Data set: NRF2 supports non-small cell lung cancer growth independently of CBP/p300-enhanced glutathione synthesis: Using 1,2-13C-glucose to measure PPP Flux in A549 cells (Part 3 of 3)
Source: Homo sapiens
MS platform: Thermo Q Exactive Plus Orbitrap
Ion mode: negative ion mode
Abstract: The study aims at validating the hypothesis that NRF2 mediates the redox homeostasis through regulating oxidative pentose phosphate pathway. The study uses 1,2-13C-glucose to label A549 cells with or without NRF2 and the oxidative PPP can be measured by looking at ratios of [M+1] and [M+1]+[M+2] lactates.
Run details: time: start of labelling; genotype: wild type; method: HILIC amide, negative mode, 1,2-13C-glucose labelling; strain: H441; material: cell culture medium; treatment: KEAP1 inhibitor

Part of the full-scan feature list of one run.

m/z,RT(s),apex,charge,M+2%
172.949,423,7.9e4,-,-
123.901,423,4.2e5,-,-
125.899,424,2.3e5,-,-
142.019,425,2.8e5,-,-
117.018,425,1.5e5,-,-
96.968,426,9.8e5,-,-
169.876,426,8.8e4,-,-
116.923,427,8.0e4,-,-
217.011,427,1.5e5,-,-
383.318,427,9.7e4,-,-
142.019,427,2.6e5,-,-
169.876,427,7.0e4,-,-
172.949,427,9.0e4,-,-
125.899,428,1.5e5,-,-
172.883,428,7.3e4,-,-
60.001,428,1.6e5,-,-
76.969,428,1.4e5,-,-
169.876,429,8.6e4,-,-
125.899,431,1.9e5,-,-
137.026,431,8.5e4,-,-
134.046,431,5.8e5,-,-
136.990,432,5.5e5,-,-
155.946,432,1.8e5,-,-
116.968,432,9.0e4,-,-
116.933,432,4.0e5,-,-
116.923,432,8.6e4,-,-
137.026,432,8.3e4,-,-
60.019,433,1.9e5,-,-
125.899,434,2.1e5,-,-
173.030,434,7.3e4,-,-
155.063,435,1.1e5,-,-
114.935,435,7.4e5,-,-
383.066,435,7.3e4,-,-
60.019,435,2.3e5,-,-
300.968,436,8.7e4,-,-
125.899,436,1.7e5,-,-
217.011,436,1.5e5,-,-
60.001,436,1.4e5,-,-
154.939,436,1.1e5,-,-
169.877,437,1.0e5,-,-
172.884,437,7.3e4,-,-
96.968,437,8.5e5,-,-
116.886,437,9.5e4,-,-
116.933,438,3.5e5,-,-
125.899,438,1.5e5,-,-
96.968,438,7.3e5,-,-
116.933,439,3.8e5,-,-
239.201,439,7.1e4,-,-
134.046,440,6.4e5,-,-
116.923,440,9.2e4,-,-
114.935,440,7.9e5,-,-
123.901,440,5.1e5,-,-
140.985,440,2.4e5,-,-
173.031,441,7.6e4,-,-
137.026,442,7.4e4,-,-
155.063,442,1.1e5,-,-
62.003,443,2.4e5,-,-
76.969,443,1.1e5,-,-
116.968,443,8.7e4,-,-
116.923,443,7.9e4,-,-
114.935,444,8.5e5,-,-
125.899,444,2.0e5,-,-
117.928,444,1.1e6,-,-
96.968,444,7.9e5,-,-
61.019,444,1.5e5,-,-
123.901,445,5.1e5,-,-
154.938,445,1.1e5,-,-
172.963,445,8.2e4,-,-
116.923,445,7.1e4,-,-
137.026,445,9.3e4,-,-
172.883,445,7.0e4,-,-
76.969,445,1.1e5,-,-
114.935,446,7.9e5,-,-
137.026,446,8.8e4,-,-
154.940,447,9.2e4,-,-
172.950,447,8.5e4,-,-
173.031,447,7.5e4,-,-
142.019,447,2.9e5,-,-
123.901,448,6.1e5,-,-
116.968,449,1.1e5,-,-
76.969,449,1.3e5,-,-
165.021,449,7.4e4,-,-
116.923,449,8.7e4,-,-
96.968,449,7.4e5,-,-
60.031,450,1.5e5,-,-
155.063,450,1.2e5,-,-
76.969,450,1.2e5,-,-
125.899,451,1.9e5,-,-
172.950,451,7.9e4,-,-
137.026,451,9.1e4,-,-
116.933,452,4.3e5,-,-
217.011,452,1.2e5,-,-
76.969,452,1.4e5,-,-
169.876,452,9.7e4,-,-
61.019,453,1.4e5,-,-
116.886,453,9.3e4,-,-
125.899,454,1.9e5,-,-
121.029,454,3.1e5,-,-
142.019,454,2.7e5,-,-
137.026,455,1.1e5,-,-
116.923,455,9.3e4,-,-
154.938,456,1.2e5,-,-
116.923,456,7.9e4,-,-
114.935,457,9.9e5,-,-
125.899,457,2.2e5,-,-
76.969,459,1.3e5,-,-
116.933,459,4.3e5,-,-
116.923,459,1.0e5,-,-
155.063,459,1.1e5,-,-
125.899,460,1.7e5,-,-
173.031,460,7.8e4,-,-
61.019,461,1.7e5,-,-
60.001,461,1.3e5,-,-
154.940,461,8.8e4,-,-
116.887,461,8.3e4,-,-
125.899,461,1.8e5,-,-
364.889,461,9.8e4,-,-
96.968,462,7.2e5,-,-
134.046,462,6.7e5,1,-
116.968,462,1.0e5,-,-
172.949,462,8.2e4,-,-
96.968,463,7.4e5,-,-
172.964,463,8.1e4,-,-
125.899,463,2.2e5,-,-
217.011,463,1.3e5,-,-
243.033,463,7.6e4,-,-
99.924,463,1.3e5,-,-
114.935,464,9.6e5,-,-
154.938,464,1.2e5,-,-
116.933,464,4.7e5,-,-
116.886,465,9.8e4,-,-
172.884,465,7.6e4,-,-
96.968,465,6.9e5,-,-
125.899,466,1.9e5,-,-
116.923,466,8.9e4,-,-
172.950,466,7.7e4,-,-
61.019,466,1.6e5,-,-
114.935,467,1.1e6,-,-
125.899,468,2.2e5,-,-
145.086,468,7.8e4,-,-
116.924,468,7.4e4,-,-
134.046,468,6.1e5,-,-
61.972,470,2.2e5,-,-
169.876,470,1.0e5,-,-
154.940,470,8.9e4,-,-
116.887,470,8.0e4,-,-
155.063,471,1.2e5,-,-
116.968,471,9.5e4,-,-
137.026,471,9.5e4,-,-
123.901,471,5.9e5,-,-
125.899,471,1.9e5,-,-
76.969,472,1.4e5,-,-
248.990,472,7.2e4,-,-
96.968,472,7.6e5,-,-
125.899,472,1.9e5,-,-
116.933,473,4.7e5,-,-
125.899,474,2.3e5,-,-
154.938,474,1.1e5,-,-
116.886,474,9.8e4,-,-
125.899,474,1.8e5,-,-
114.935,475,1.0e6,-,-
116.933,475,5.2e5,-,-
137.026,475,9.2e4,-,-
96.968,476,6.9e5,-,-
155.064,476,1.1e5,-,-
116.969,476,9.5e4,-,-
116.923,476,8.5e4,-,-
154.940,476,7.5e4,-,-
125.899,476,2.1e5,-,-
116.933,476,5.0e5,-,-
154.938,477,1.1e5,-,-
116.933,479,4.5e5,-,-
